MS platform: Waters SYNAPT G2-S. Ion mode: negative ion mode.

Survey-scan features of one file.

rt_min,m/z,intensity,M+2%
9.03,326.185,1.8e2,-
9.03,138.019,1.7e2,-
9.05,453.197,2.4e2,-
9.07,777.366,2.4e2,-
9.07,325.236,2.2e2,-
9.07,348.999,1.8e2,-
9.07,279.234,1.6e2,-
9.09,489.155,2.7e2,-
9.09,264.934,2.2e2,-
9.09,200.498,1.8e2,-
9.09,155.952,1.4e2,-
9.10,499.219,3.2e2,-
9.10,397.166,3.1e2,-
9.10,309.175,1.6e2,-
9.10,283.078,1.5e2,-
9.12,416.318,1.6e2,-
9.12,233.155,1.3e2,-
9.14,339.199,3.1e2,-
9.14,415.225,2.0e2,-
9.15,351.125,2.9e2,-
9.15,201.114,1.5e2,-
9.18,271.062,1.8e2,-
9.22,468.893,2.0e2,-
9.25,321.205,1.9e2,-
9.27,499.212,2.3e2,-
9.27,174.003,1.7e2,-
9.29,557.328,3.2e2,-
9.29,239.201,1.9e2,-
9.30,378.273,2.7e2,-
9.30,119.925,2.3e2,-
9.30,250.144,1.8e2,-
9.30,176.895,1.5e2,-
9.32,452.922,2.6e2,-
9.32,165.979,1.8e2,-
9.32,483.277,1.7e2,-
9.32,158.082,1.6e2,-
9.34,213.014,3.2e2,-
9.34,587.221,2.5e2,-
9.38,204.124,2.7e2,-
9.38,233.973,2.2e2,-
9.38,309.175,2.0e2,-
9.38,397.163,1.9e2,-
9.38,230.996,1.8e2,-
9.40,429.157,3.2e2,-
9.40,432.194,3.0e2,-
9.40,257.048,2.5e2,-
9.40,426.832,1.7e2,-
9.40,416.317,1.3e2,-
9.40,634.164,1.2e2,-
9.42,155.951,2.1e2,-
9.42,221.084,1.9e2,-
9.42,311.168,1.9e2,-
9.45,271.062,2.9e2,-
9.45,154.947,2.4e2,-
9.45,195.905,2.4e2,-
9.45,342.871,2.3e2,-
9.45,269.044,2.0e2,-
9.45,568.828,1.9e2,-
9.47,104.954,1.6e2,-
9.47,341.177,1.3e2,-
9.49,253.049,2.8e2,-
9.49,285.079,2.4e2,-
9.49,432.154,1.8e2,-
9.50,484.867,2.9e2,-
9.50,552.852,2.5e2,-
9.50,465.304,2.4e2,-
9.50,170.943,2.2e2,-
9.50,322.892,2.0e2,-
9.50,498.926,1.8e2,-
9.50,348.893,1.8e2,-
9.50,365.233,1.7e2,-
9.50,409.311,1.4e2,-
9.52,589.216,2.7e2,-
9.52,411.182,1.6e2,-
9.52,238.835,1.3e2,-
9.55,218.985,2.5e2,-
9.55,449.308,2.0e2,-
9.57,381.229,2.1e2,-
9.57,179.054,1.9e2,-
9.57,434.236,1.7e2,-
9.57,128.035,1.5e2,-
9.58,353.200,1.7e2,-
9.58,492.357,9.3e1,-
9.60,415.222,1.8e2,-
9.62,188.986,2.4e2,-
9.62,337.037,2.1e2,-
9.62,536.882,1.8e2,-
9.63,155.952,2.3e2,-
9.63,397.167,2.1e2,-
9.63,354.166,1.2e2,-
9.65,552.857,1.8e2,-
9.65,269.249,1.4e2,-
9.67,238.931,2.8e2,-
9.67,378.008,2.8e2,-
9.67,184.098,2.5e2,-
9.67,380.271,2.4e2,-
9.67,360.973,1.5e2,-
9.69,429.195,3.2e2,-
9.69,271.027,2.1e2,-
9.69,348.895,2.0e2,-
9.69,158.082,1.8e2,-
9.69,172.991,1.6e2,-
9.70,186.114,2.6e2,-
9.70,172.098,2.6e2,-
9.70,173.998,2.5e2,-
9.70,196.024,2.1e2,-
9.73,599.374,2.4e2,-
9.73,225.053,1.4e2,-
9.75,277.143,2.9e2,-
9.75,416.882,2.7e2,-
9.75,179.071,2.5e2,-
9.75,201.113,2.0e2,-
9.75,253.216,1.6e2,-
9.77,263.131,1.9e2,-
9.77,233.154,1.9e2,-
9.77,865.495,1.9e2,-
9.77,177.903,1.4e2,-
9.77,170.944,1.3e2,-
9.78,196.984,2.0e2,-
9.80,267.233,3.2e2,-
9.80,365.162,3.1e2,-
9.80,272.820,2.1e2,-
9.80,250.144,2.0e2,-
9.80,415.226,1.7e2,-
9.82,341.003,2.5e2,-
9.82,435.250,2.5e2,-
9.82,836.566,1.9e2,-
9.82,373.166,1.8e2,-
9.83,353.197,1.5e2,-
9.83,248.973,1.5e2,-
9.83,436.207,1.3e2,-
9.83,435.190,1.2e2,-
9.85,271.064,2.9e2,-
9.85,257.048,2.7e2,-
9.85,342.873,2.6e2,-
9.85,438.223,2.3e2,-
9.85,597.297,2.1e2,-
9.85,125.097,1.5e2,-
9.87,471.330,2.8e2,-
9.89,449.311,1.9e2,-
9.89,254.906,1.8e2,-
9.91,293.180,3.2e2,-
9.91,233.972,2.6e2,-
9.91,306.824,2.6e2,-
9.91,434.237,2.6e2,-
9.91,239.835,2.1e2,-
9.91,214.966,1.2e2,-
9.95,378.009,3.1e2,-
9.95,405.174,2.9e2,-
9.95,681.523,2.3e2,-
9.95,509.283,1.6e2,-
9.95,333.263,1.4e2,-
9.95,452.923,1.3e2,-
9.97,296.947,3.2e2,-
9.97,337.203,3.1e2,-
9.97,667.510,2.1e2,-
9.97,253.217,1.3e2,-
9.98,251.132,3.2e2,-
9.98,290.859,3.2e2,-
9.98,409.234,2.7e2,-
9.98,310.103,1.9e2,-
10.00,393.172,2.1e2,-
10.02,238.816,2.0e2,-
10.02,440.131,1.1e2,-
10.03,344.151,2.7e2,-
10.03,254.809,2.4e2,-
10.03,184.916,2.2e2,-
10.03,271.028,1.9e2,-
10.03,205.978,1.6e2,-
10.03,320.036,1.4e2,-
10.05,723.571,2.6e2,-
10.07,299.094,2.7e2,-
10.07,196.904,1.5e2,-
10.10,337.037,2.6e2,-
10.10,342.871,2.5e2,-
10.10,200.994,2.3e2,-
10.10,384.934,1.9e2,-
10.10,297.243,1.6e2,-
10.11,411.182,1.5e2,-
10.13,300.813,2.3e2,-
10.13,296.794,2.1e2,-
10.13,272.882,1.6e2,-
10.13,390.784,1.3e2,-
10.13,378.753,1.2e2,-
10.15,860.572,2.3e2,-
10.15,861.577,2.2e2,-
10.17,351.182,1.6e2,-
10.18,220.955,2.8e2,-
10.18,141.923,2.6e2,-
10.20,218.853,3.0e2,-
10.20,206.897,3.0e2,-
10.20,145.924,2.7e2,-
10.20,313.112,1.8e2,-
10.20,503.229,1.3e2,-
10.22,198.864,3.1e2,-
10.22,214.859,2.6e2,-
10.22,655.434,2.6e2,-
10.22,184.864,2.2e2,-
10.22,202.858,1.9e2,-
10.22,172.992,1.8e2,-
10.22,333.263,9.2e1,-
10.23,254.810,2.7e2,-
10.23,201.906,2.7e2,-
10.23,196.984,2.3e2,-
10.23,184.098,2.1e2,-
10.23,332.922,2.1e2,-
10.23,179.071,1.8e2,-
10.23,134.061,1.4e2,-
10.25,257.048,2.7e2,-
10.25,184.916,2.5e2,-
10.25,496.315,2.2e2,-
10.25,409.235,1.7e2,-
10.25,371.170,1.7e2,-
10.25,434.236,1.3e2,-
10.28,209.078,3.0e2,-
10.28,379.214,2.2e2,-
10.28,349.003,2.1e2,-
10.28,282.992,1.8e2,-
10.28,335.019,9.5e1,-
10.30,306.918,2.8e2,-
10.30,397.169,2.4e2,-
10.30,284.841,2.2e2,-
10.31,312.835,1.5e2,-
10.33,271.228,2.0e2,-
10.33,695.540,1.8e2,-
10.33,401.121,1.7e2,-
10.33,778.502,1.5e2,-
10.35,349.108,3.2e2,-
10.35,385.185,2.0e2,-
10.35,176.895,1.7e2,-
10.37,374.811,2.3e2,-
10.37,272.817,2.2e2,-
10.37,212.910,1.6e2,-
10.37,138.020,1.4e2,-
10.37,423.981,1.2e2,-
10.38,377.158,2.4e2,-
10.40,553.280,2.5e2,-
10.40,257.845,2.4e2,-
10.40,469.106,2.0e2,-
10.40,483.267,1.9e2,-
10.40,199.008,1.8e2,-
10.40,325.100,1.6e2,-
10.40,142.928,1.5e2,-
10.42,325.109,2.8e2,-
10.42,449.031,2.3e2,-
10.42,277.148,1.7e2,-
10.43,421.040,3.2e2,-
10.43,383.153,2.0e2,-
10.43,322.893,1.2e2,-
10.46,863.598,3.2e2,-
10.46,368.158,1.8e2,-
10.48,293.011,2.6e2,-
10.48,908.501,1.9e2,-
10.48,692.534,1.3e2,-
10.50,238.815,2.6e2,-
10.50,778.555,1.8e2,-
10.51,239.834,2.6e2,-
10.51,300.813,1.9e2,-
10.51,439.959,1.4e2,-
10.53,186.113,2.1e2,-
10.53,322.046,2.0e2,-
10.53,778.506,2.0e2,-
10.53,339.199,2.0e2,-
10.53,691.534,2.0e2,-
10.53,411.220,1.9e2,-
10.53,145.931,1.5e2,-
10.55,357.163,2.3e2,-
10.55,338.759,2.0e2,-
10.55,313.109,1.8e2,-
10.55,667.509,1.4e2,-
10.55,921.545,1.3e2,-
10.57,905.563,2.9e2,-
10.57,328.128,2.1e2,-
10.57,737.587,1.9e2,-
10.57,988.529,1.2e2,-
10.58,184.098,2.3e2,-
10.58,838.594,2.2e2,-
10.58,416.880,1.4e2,-
10.60,322.797,2.9e2,-
10.60,236.958,2.3e2,-
10.60,865.498,2.0e2,-
10.60,920.529,1.7e2,-
10.62,135.895,3.2e2,-
10.62,297.242,2.7e2,-
10.62,272.819,2.6e2,-
10.62,213.976,2.3e2,-
10.62,709.555,1.6e2,-
10.65,296.947,2.6e2,-
10.65,378.007,2.0e2,-
10.65,379.215,1.7e2,-
10.65,369.130,1.6e2,-
10.65,378.161,1.4e2,-
10.66,320.036,2.4e2,-
10.66,179.072,2.0e2,-
10.66,100.925,1.8e2,-
10.68,553.319,2.5e2,-
10.68,339.124,2.4e2,-
10.68,306.919,2.3e2,-
10.68,144.046,1.4e2,-
10.70,290.859,2.5e2,-
10.70,365.141,2.2e2,-
10.70,374.818,2.2e2,-
10.70,215.002,2.1e2,-
10.70,138.020,1.8e2,-
10.70,102.932,1.4e2,-
10.70,353.034,1.2e2,-
10.71,238.931,2.5e2,-
10.71,400.999,2.3e2,-
10.71,378.010,2.3e2,-
10.71,354.207,2.2e2,-
10.71,213.016,2.0e2,-
10.71,322.047,1.5e2,-
10.73,455.188,2.3e2,-
10.73,465.062,2.2e2,-
10.73,484.868,1.7e2,-
10.73,393.134,1.7e2,-
10.73,397.330,1.4e2,-
10.75,367.133,2.6e2,-
10.75,397.078,1.7e2,-
10.75,349.000,1.4e2,-
10.77,433.232,1.8e2,-
10.77,235.101,1.6e2,-
10.77,380.159,1.4e2,-
10.78,599.321,3.0e2,-
10.78,838.566,2.1e2,-
10.78,349.003,1.7e2,-
10.78,470.944,1.3e2,-
10.80,777.553,3.1e2,-
10.80,294.184,2.8e2,-
10.80,391.223,2.4e2,-
10.80,271.027,1.9e2,-
10.80,838.591,1.7e2,-
10.80,322.893,1.6e2,-
10.80,465.070,1.6e2,-
10.80,909.505,1.4e2,-
10.83,920.536,2.5e2,-
10.83,313.109,2.4e2,-
10.83,239.837,2.2e2,-
10.83,338.760,1.8e2,-
10.83,172.098,1.7e2,-
10.85,864.598,2.7e2,-
10.85,248.974,2.1e2,-
10.85,468.892,1.5e2,-
10.85,908.514,1.2e2,-
10.85,101.942,1.1e2,-
10.85,205.979,1.1e2,-
10.86,723.574,1.3e2,-
10.86,423.984,1.2e2,-
10.86,119.925,1.1e2,-
10.88,145.924,2.8e2,-
10.88,453.122,2.4e2,-
10.88,196.904,2.2e2,-
10.88,225.053,2.0e2,-
10.88,493.115,1.9e2,-
10.88,132.899,1.5e2,-
10.90,236.961,2.9e2,-
10.90,385.193,2.3e2,-
10.91,653.491,2.6e2,-
10.91,328.128,1.9e2,-
10.91,411.216,1.3e2,-
10.93,484.869,2.3e2,-
10.93,322.046,2.2e2,-
10.93,299.258,2.1e2,-
10.93,552.855,1.6e2,-
10.93,442.804,1.4e2,-
10.95,215.002,2.2e2,-
10.95,862.589,2.2e2,-
10.97,355.209,2.5e2,-
10.97,599.307,2.3e2,-
10.97,184.098,1.8e2,-
10.97,272.883,1.5e2,-
10.98,416.880,1.8e2,-
11.01,695.545,3.2e2,-
11.01,561.139,2.5e2,-
11.01,497.151,2.4e2,-
11.01,369.126,2.2e2,-
11.01,625.185,2.2e2,-
11.01,250.144,2.0e2,-
11.01,172.097,2.0e2,-
11.03,215.992,2.4e2,-
11.03,348.894,2.0e2,-
11.05,255.231,2.6e2,-
11.05,573.170,2.6e2,-
11.05,367.356,2.2e2,-
11.05,179.071,2.0e2,-
11.05,292.983,1.5e2,-
11.05,358.845,1.5e2,-
11.05,125.097,1.5e2,-
11.06,173.999,2.7e2,-
11.06,353.165,2.4e2,-
11.06,681.527,1.6e2,-
11.06,342.139,1.5e2,-
11.08,429.151,2.6e2,-
11.08,257.048,1.9e2,-
11.08,349.003,1.8e2,-
11.10,184.864,2.5e2,-
11.10,412.096,1.9e2,-
11.10,433.184,1.1e2,-
11.10,479.074,1.0e2,-
11.11,449.068,2.7e2,-
